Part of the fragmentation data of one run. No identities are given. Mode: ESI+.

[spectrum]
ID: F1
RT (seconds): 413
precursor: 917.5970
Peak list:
[480.3053, 999]
[482.3570, 709]
[339.2818, 686]
[482.2581, 536]
[438.2935, 519]
[481.3038, 300]
[483.3668, 258]
[462.2942, 220]
[340.2844, 145]
[439.2974, 144]
[544.3253, 139]
[104.0904, 128]
[483.2697, 115]
[482.3080, 87]
[463.2954, 78]
[420.2931, 71]
[397.2678, 70]
[440.3083, 69]

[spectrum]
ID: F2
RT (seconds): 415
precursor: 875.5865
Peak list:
[438.2943, 999]
[439.3027, 245]
[544.3374, 137]
[420.2817, 99]
[438.2431, 92]
[266.2776, 90]
[545.3380, 86]
[504.3390, 69]
[421.2878, 68]
[267.2782, 64]
[104.0926, 61]
[464.1034, 58]
[485.2624, 56]
[284.2852, 54]
[223.9453, 52]
[364.2568, 52]
[397.2642, 50]
[438.3846, 47]

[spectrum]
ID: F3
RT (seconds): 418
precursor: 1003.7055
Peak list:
[522.3518, 999]
[480.3395, 457]
[482.3568, 263]
[544.3348, 246]
[523.3545, 181]
[481.3452, 175]
[545.3353, 171]
[504.3393, 149]
[184.0639, 138]
[1003.7021, 122]
[104.0910, 92]
[483.3611, 87]
[1001.6819, 85]
[502.3221, 59]
[502.1854, 56]
[594.3380, 54]
[503.3220, 52]
[527.2321, 52]

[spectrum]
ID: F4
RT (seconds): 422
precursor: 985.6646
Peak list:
[522.3534, 999]
[523.3555, 316]
[504.3354, 129]
[104.0889, 97]
[522.4352, 88]
[486.2916, 83]
[482.3578, 78]
[508.3651, 76]
[508.2905, 68]
[544.3309, 65]
[524.3612, 64]
[505.3448, 63]
[524.5885, 58]
[369.2927, 57]
[614.4763, 56]
[184.0598, 54]
[444.2366, 54]
[484.3715, 53]

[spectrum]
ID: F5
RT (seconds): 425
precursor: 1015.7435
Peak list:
[508.3737, 999]
[530.3535, 694]
[509.3784, 537]
[531.3577, 374]
[104.0901, 349]
[1015.7478, 217]
[528.3420, 159]
[104.1063, 153]
[1013.7317, 119]
[506.3669, 110]
[504.3555, 109]
[533.3608, 103]
[221.1842, 99]
[510.3740, 96]
[498.7789, 88]
[507.3602, 85]
[594.3413, 85]
[656.2756, 81]

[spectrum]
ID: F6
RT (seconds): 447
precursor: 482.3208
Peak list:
[341.2972, 999]
[109.0846, 427]
[310.3027, 264]
[337.0915, 225]
[342.3013, 223]
[207.1170, 150]
[366.2084, 141]
[129.0727, 139]
[241.0944, 139]
[267.2552, 139]
[124.9833, 137]
[140.0505, 135]
[338.1043, 118]
[368.2885, 111]
[156.1759, 109]
[327.2163, 109]
[181.0154, 105]
[309.0251, 103]

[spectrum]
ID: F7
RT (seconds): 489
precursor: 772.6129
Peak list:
[184.0612, 999]
[185.0604, 161]
[393.2672, 114]
[413.1770, 109]
[258.1185, 97]
[441.2465, 94]
[161.0634, 92]
[177.1049, 92]
[84.9200, 91]
[212.0848, 91]
[302.1239, 91]
[347.1862, 91]
[535.3107, 89]
[591.5729, 89]
[463.2349, 86]
[592.3516, 86]
[666.4289, 86]
[498.1845, 84]

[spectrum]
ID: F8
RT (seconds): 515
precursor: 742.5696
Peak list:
[184.0612, 999]
[375.2262, 254]
[742.5806, 193]
[185.0652, 158]
[536.5117, 158]
[682.4752, 151]
[124.9830, 127]
[112.0702, 124]
[120.0236, 122]
[441.2616, 118]
[168.0508, 116]
[358.1992, 109]
[681.4542, 105]
[535.4945, 104]
[173.0800, 102]
[377.2621, 100]
[146.9725, 96]
[184.1288, 96]

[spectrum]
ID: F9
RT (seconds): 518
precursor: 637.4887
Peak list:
[496.4697, 999]
[497.4763, 258]
[582.2302, 134]
[235.0793, 128]
[327.3045, 120]
[525.1588, 108]
[478.4602, 99]
[147.1039, 95]
[452.4311, 88]
[519.2705, 82]
[581.2369, 82]
[308.2807, 75]
[494.9155, 75]
[124.9323, 74]
[479.4580, 74]
[278.9610, 72]
[326.3033, 72]
[119.8887, 71]

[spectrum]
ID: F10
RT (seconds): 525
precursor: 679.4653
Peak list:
[351.2225, 999]
[375.2225, 598]
[352.2278, 304]
[184.0616, 236]
[376.2264, 186]
[353.2239, 152]
[233.0111, 135]
[111.9902, 127]
[354.2334, 126]
[295.1739, 124]
[677.4922, 116]
[104.0888, 114]
[329.9912, 114]
[352.2793, 114]
[144.9632, 105]
[173.0774, 103]
[536.2860, 103]
[130.1048, 101]

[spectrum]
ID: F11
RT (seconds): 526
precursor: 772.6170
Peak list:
[184.0621, 999]
[185.0676, 155]
[98.9646, 148]
[631.5850, 126]
[772.6174, 121]
[769.5795, 118]
[372.2889, 103]
[710.4986, 93]
[126.1062, 80]
[164.9751, 77]
[423.2470, 71]
[128.0561, 70]
[375.2158, 70]
[389.0370, 69]
[769.4268, 69]
[184.0345, 66]
[185.1068, 66]
[159.9251, 65]

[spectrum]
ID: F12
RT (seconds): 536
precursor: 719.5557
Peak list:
[377.2371, 999]
[184.0611, 919]
[716.5965, 254]
[377.2782, 228]
[378.2437, 213]
[365.2979, 121]
[185.0625, 115]
[379.2520, 115]
[375.2970, 103]
[717.5854, 93]
[715.5996, 82]
[245.2112, 76]
[380.2604, 76]
[197.0177, 75]
[163.9958, 71]
[335.1464, 71]
[80.9295, 69]
[333.0969, 68]

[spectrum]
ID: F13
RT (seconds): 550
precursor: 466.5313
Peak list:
[466.5305, 999]
[341.3026, 143]
[152.1156, 141]
[203.0205, 136]
[242.2741, 132]
[181.0797, 130]
[210.1351, 124]
[423.1773, 121]
[242.0927, 119]
[87.9553, 115]
[155.0035, 115]
[462.2728, 115]
[226.9845, 106]
[176.0984, 104]
[214.2356, 102]
[342.3066, 97]
[228.9986, 95]
[326.1566, 93]

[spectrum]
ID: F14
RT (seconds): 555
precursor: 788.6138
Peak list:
[184.0617, 999]
[185.0636, 189]
[603.5389, 146]
[605.5460, 131]
[788.6122, 79]
[124.9867, 76]
[733.5084, 57]
[91.9854, 54]
[86.0775, 52]
[244.8411, 52]
[200.9411, 49]
[123.1036, 49]
[173.0253, 48]
[476.9801, 48]
[85.0832, 45]
[520.2860, 45]
[195.1166, 44]
[302.8018, 44]

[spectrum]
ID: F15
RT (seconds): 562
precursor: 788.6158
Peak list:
[184.0616, 999]
[605.5486, 275]
[788.6251, 108]
[185.0670, 99]
[603.5297, 95]
[786.6062, 73]
[606.5569, 73]
[352.2797, 60]
[341.3012, 51]
[95.0677, 48]
[61.9091, 47]
[96.0758, 47]
[104.0909, 47]
[604.5345, 47]
[186.0683, 44]
[53.0187, 43]
[136.9878, 43]
[267.2562, 43]

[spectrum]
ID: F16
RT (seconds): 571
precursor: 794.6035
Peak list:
[184.0623, 999]
[607.5513, 240]
[605.5458, 152]
[342.3033, 117]
[734.4872, 109]
[146.9651, 104]
[184.8728, 95]
[206.1001, 85]
[264.1259, 83]
[608.5559, 83]
[99.0636, 82]
[185.0643, 82]
[161.9808, 80]
[461.0559, 80]
[233.1601, 79]
[45.0485, 78]
[194.9890, 78]
[177.0919, 77]

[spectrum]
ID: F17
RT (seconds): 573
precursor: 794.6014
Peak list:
[184.0614, 999]
[185.0662, 214]
[792.5836, 187]
[733.5217, 142]
[146.9703, 110]
[735.5050, 107]
[605.5437, 92]
[149.1196, 79]
[339.2847, 78]
[613.5706, 69]
[354.8665, 67]
[447.2287, 67]
[203.1680, 66]
[735.5548, 66]
[86.0820, 65]
[124.9813, 65]
[449.9739, 65]
[501.9102, 65]

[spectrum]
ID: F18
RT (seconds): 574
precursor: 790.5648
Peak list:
[184.0614, 999]
[606.5499, 185]
[605.5515, 177]
[733.5121, 168]
[731.5057, 112]
[146.9700, 110]
[185.0650, 95]
[788.6307, 94]
[603.5342, 85]
[352.2798, 64]
[607.5016, 61]
[110.0922, 59]
[790.5587, 58]
[124.0739, 52]
[126.0951, 51]
[604.5402, 49]
[519.2801, 48]
[729.7563, 48]

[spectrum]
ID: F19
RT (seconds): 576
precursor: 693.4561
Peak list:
[693.4487, 999]
[329.2370, 486]
[505.3397, 208]
[228.1152, 165]
[169.0990, 157]
[325.9271, 144]
[503.2961, 136]
[349.2527, 134]
[691.4662, 129]
[418.8579, 123]
[483.3880, 121]
[258.1762, 117]
[393.2951, 112]
[484.3588, 112]
[367.3119, 110]
[151.0607, 108]
[652.3358, 108]
[563.2678, 106]

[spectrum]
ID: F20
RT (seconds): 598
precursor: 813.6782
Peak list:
[184.0627, 999]
[385.3594, 143]
[218.9258, 139]
[533.4215, 139]
[605.5514, 137]
[396.0590, 135]
[162.9848, 131]
[628.5379, 131]
[185.0660, 127]
[146.9634, 125]
[629.5390, 123]
[298.9599, 120]
[305.9704, 120]
[98.9665, 118]
[104.0887, 118]
[811.6104, 118]
[751.5019, 116]
[796.6057, 116]

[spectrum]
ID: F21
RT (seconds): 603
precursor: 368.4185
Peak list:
[368.4168, 999]
[145.0854, 139]
[213.1022, 137]
[246.1461, 137]
[366.0603, 127]
[94.0564, 125]
[234.1019, 121]
[204.1068, 117]
[294.1298, 117]
[271.1930, 105]
[80.9278, 102]
[201.1355, 102]
[250.1420, 102]
[285.2112, 100]
[184.8811, 94]
[324.3125, 94]
[134.0000, 86]
[95.0734, 80]

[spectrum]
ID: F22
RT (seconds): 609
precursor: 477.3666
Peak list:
[185.8839, 999]
[437.1374, 999]
[335.2194, 935]
[265.9608, 909]
[243.8373, 871]
[133.9725, 845]
[252.1142, 833]
[184.8877, 794]
[219.1226, 794]
[272.8850, 730]
[135.1024, 717]
[161.0281, 717]
[196.9788, 717]
[80.9278, 704]
[134.9892, 679]
[307.1028, 653]
[329.1974, 653]
[216.9035, 640]

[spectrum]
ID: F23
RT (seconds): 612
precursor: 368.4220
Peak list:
[368.4216, 999]
[324.3162, 320]
[182.0604, 144]
[246.1340, 121]
[97.0867, 117]
[103.9930, 114]
[255.0491, 114]
[147.0511, 110]
[176.0548, 104]
[230.1315, 104]
[203.0633, 96]
[365.6996, 94]
[271.1574, 87]
[299.1668, 85]
[180.0461, 83]
[175.9403, 81]
[365.4221, 81]
[162.0593, 79]

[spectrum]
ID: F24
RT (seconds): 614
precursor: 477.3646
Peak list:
[231.0824, 999]
[200.1417, 958]
[249.1277, 958]
[355.1362, 876]
[176.0774, 862]
[242.8297, 862]
[192.9429, 848]
[474.3313, 821]
[216.9241, 794]
[256.2919, 753]
[134.9870, 739]
[177.0681, 725]
[190.0076, 712]
[228.2534, 712]
[448.2299, 712]
[258.9275, 698]
[413.2018, 684]
[475.2579, 684]

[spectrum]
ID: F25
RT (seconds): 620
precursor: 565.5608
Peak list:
[282.2703, 999]
[310.3047, 688]
[327.3290, 282]
[299.2978, 215]
[226.9412, 197]
[228.0876, 192]
[184.8712, 189]
[281.2848, 189]
[562.3987, 189]
[229.9710, 183]
[282.3090, 183]
[403.0403, 180]
[396.8187, 177]
[171.0119, 171]
[333.1837, 171]
[235.1613, 168]
[355.2814, 165]
[125.0121, 163]

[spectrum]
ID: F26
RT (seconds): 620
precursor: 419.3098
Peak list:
[149.0101, 999]
[242.1449, 131]
[259.0868, 129]
[336.1986, 122]
[55.9096, 116]
[152.9822, 113]
[81.0493, 107]
[150.0140, 107]
[274.0154, 107]
[351.1641, 105]
[90.9583, 104]
[195.9669, 100]
[158.9507, 96]
[176.0532, 93]
[280.2968, 93]
[146.0879, 89]
[155.9944, 89]
[160.0731, 89]

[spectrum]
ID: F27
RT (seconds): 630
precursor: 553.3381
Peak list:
[550.6250, 999]
[497.2726, 625]
[551.6276, 262]
[327.1982, 190]
[499.2861, 190]
[498.2767, 180]
[216.9117, 172]
[347.7861, 168]
[133.0740, 141]
[464.5017, 129]
[134.9909, 127]
[226.9426, 121]
[232.9927, 121]
[551.5790, 121]
[82.9272, 120]
[308.9167, 120]
[517.3102, 120]
[50.9057, 116]

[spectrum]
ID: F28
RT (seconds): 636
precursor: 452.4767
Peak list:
[452.4780, 999]
[228.2235, 319]
[80.9289, 197]
[386.1753, 156]
[190.0072, 154]
[134.0027, 149]
[253.9257, 149]
[189.0465, 144]
[169.1090, 140]
[256.2572, 140]
[381.2998, 140]
[126.0212, 137]
[178.8871, 137]
[257.2583, 137]
[104.9872, 135]
[387.2464, 135]
[396.0984, 135]
[200.1886, 133]

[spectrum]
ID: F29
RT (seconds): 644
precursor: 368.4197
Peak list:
[368.4180, 999]
[175.0999, 146]
[241.0792, 144]
[311.1468, 114]
[168.0251, 113]
[182.8873, 102]
[213.0936, 102]
[62.0766, 98]
[105.0179, 98]
[293.0739, 93]
[261.0846, 91]
[284.8052, 91]
[162.0338, 86]
[204.0955, 84]
[212.0820, 84]
[213.1139, 79]
[324.8404, 79]
[277.1278, 77]

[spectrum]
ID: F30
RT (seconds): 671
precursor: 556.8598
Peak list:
[216.9125, 999]
[226.9414, 559]
[242.2663, 553]
[466.5190, 510]
[554.4352, 510]
[304.1181, 489]
[133.0721, 460]
[190.0132, 460]
[305.0444, 453]
[206.9001, 446]
[243.2389, 439]
[539.3715, 432]
[243.9339, 418]
[316.0724, 404]
[501.3452, 390]
[195.0863, 383]
[337.2029, 383]
[199.9816, 376]

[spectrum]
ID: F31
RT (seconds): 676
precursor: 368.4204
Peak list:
[368.4208, 999]
[176.0565, 282]
[255.1224, 165]
[162.0316, 144]
[175.0240, 144]
[316.2883, 140]
[226.0036, 135]
[281.1807, 135]
[308.1600, 135]
[324.3540, 126]
[256.0950, 123]
[242.8362, 119]
[143.0716, 116]
[80.9248, 112]
[133.0607, 107]
[277.1318, 107]
[316.8365, 100]
[183.1747, 98]

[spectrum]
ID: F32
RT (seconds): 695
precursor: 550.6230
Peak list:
[550.6265, 999]
[233.0144, 217]
[337.1039, 182]
[494.5627, 153]
[196.8589, 148]
[96.9065, 146]
[228.2172, 136]
[162.9853, 130]
[334.0231, 130]
[253.2899, 125]
[133.0720, 123]
[296.3297, 121]
[360.1474, 121]
[90.9604, 119]
[80.9260, 117]
[218.9079, 117]
[176.0520, 115]
[134.0043, 109]

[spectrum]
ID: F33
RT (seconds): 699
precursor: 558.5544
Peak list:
[558.5576, 999]
[226.9420, 481]
[216.9126, 341]
[357.1925, 179]
[354.9979, 177]
[204.8492, 162]
[80.9297, 152]
[403.2454, 150]
[158.9567, 148]
[227.9564, 138]
[444.0524, 138]
[287.9715, 133]
[272.9216, 131]
[372.1566, 131]
[490.2749, 131]
[190.0105, 126]
[332.9708, 126]
[376.8114, 126]

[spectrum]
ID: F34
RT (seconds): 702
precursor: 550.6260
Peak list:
[550.6229, 999]
[283.3213, 151]
[199.0885, 131]
[335.1289, 131]
[103.9856, 121]
[210.0361, 118]
[119.9868, 116]
[176.0565, 114]
[482.8772, 114]
[80.9261, 112]
[256.9015, 112]
[392.8067, 112]
[134.0026, 110]
[299.1978, 110]
[208.8837, 108]
[147.0077, 106]
[195.9564, 106]
[256.9513, 106]

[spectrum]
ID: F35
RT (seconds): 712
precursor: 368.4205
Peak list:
[368.4201, 999]
[176.0537, 265]
[138.8950, 136]
[187.0778, 136]
[324.3167, 118]
[135.1043, 116]
[202.1540, 111]
[195.9610, 109]
[187.1458, 105]
[103.9891, 103]
[264.0151, 103]
[152.9525, 97]
[223.9926, 95]
[123.0656, 91]
[177.0039, 89]
[233.0318, 87]
[257.0585, 85]
[119.9928, 83]

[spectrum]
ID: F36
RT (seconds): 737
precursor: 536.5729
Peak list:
[536.5703, 999]
[282.2709, 423]
[282.3071, 252]
[254.2748, 185]
[492.5436, 170]
[264.8395, 139]
[216.9131, 123]
[162.0384, 117]
[255.2894, 115]
[475.3952, 114]
[162.9863, 112]
[271.2643, 109]
[184.9683, 104]
[283.2777, 104]
[113.1163, 103]
[205.0703, 103]
[256.2565, 103]
[345.0808, 99]

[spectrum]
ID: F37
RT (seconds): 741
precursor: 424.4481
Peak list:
[424.4470, 999]
[201.1997, 330]
[200.1900, 272]
[162.0441, 241]
[101.0465, 163]
[270.9675, 163]
[286.1020, 146]
[219.0904, 144]
[144.1245, 141]
[87.9572, 137]
[228.2261, 137]
[164.0394, 135]
[180.9836, 133]
[185.8786, 133]
[162.9793, 131]
[179.0950, 129]
[68.9848, 127]
[103.9896, 127]

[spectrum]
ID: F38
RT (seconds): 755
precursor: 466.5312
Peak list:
[466.5305, 999]
[134.9877, 228]
[277.1345, 67]
[214.2488, 65]
[176.0878, 64]
[103.9996, 63]
[317.0128, 61]
[301.9996, 60]
[185.0770, 57]
[281.0934, 56]
[234.2298, 55]
[439.8307, 55]
[200.9467, 53]
[227.9440, 53]
[238.0146, 53]
[292.9753, 53]
[82.9454, 52]
[242.2781, 48]

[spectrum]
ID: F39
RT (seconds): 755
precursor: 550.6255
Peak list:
[550.6286, 999]
[176.0546, 176]
[120.9709, 159]
[140.8919, 157]
[163.0197, 141]
[223.9368, 139]
[279.9913, 137]
[80.9278, 135]
[347.0789, 135]
[143.0880, 132]
[175.0210, 132]
[107.9497, 130]
[91.0375, 128]
[235.1891, 128]
[298.2972, 128]
[147.0020, 126]
[341.1895, 126]
[300.3471, 121]

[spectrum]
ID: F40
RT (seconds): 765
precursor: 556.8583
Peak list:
[218.9124, 999]
[226.9413, 961]
[216.9168, 816]
[233.0419, 755]
[253.2553, 564]
[176.0553, 534]
[233.0176, 488]
[151.0584, 473]
[311.8805, 473]
[427.3060, 473]
[206.9773, 465]
[284.8190, 450]
[298.9675, 450]
[302.0794, 450]
[310.3412, 442]
[206.8925, 427]
[299.2769, 427]
[224.9407, 420]

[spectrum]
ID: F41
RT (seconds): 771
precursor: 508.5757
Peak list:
[508.5788, 999]
[506.3720, 205]
[158.9500, 153]
[309.1924, 140]
[176.0557, 127]
[196.8862, 127]
[363.2958, 127]
[120.9684, 125]
[304.9772, 123]
[298.9319, 117]
[134.0731, 112]
[185.8779, 112]
[90.9582, 110]
[235.0208, 110]
[283.1830, 110]
[506.5536, 110]
[216.9103, 108]
[341.1996, 108]

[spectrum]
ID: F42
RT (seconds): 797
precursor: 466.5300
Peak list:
[466.5312, 999]
[242.2704, 153]
[90.9602, 128]
[216.9060, 123]
[329.1248, 112]
[450.1373, 108]
[405.1544, 101]
[109.0658, 98]
[289.8763, 98]
[407.9682, 97]
[184.0665, 92]
[184.8820, 91]
[270.1330, 91]
[199.0935, 89]
[374.8793, 87]
[404.8503, 86]
[85.0830, 81]
[430.8873, 81]

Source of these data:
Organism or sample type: Homo sapiens
Instrument: maXis
Material: sputum
Method: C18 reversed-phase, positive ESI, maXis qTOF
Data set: Cross Sectional CF Sputum Samples
MassIVE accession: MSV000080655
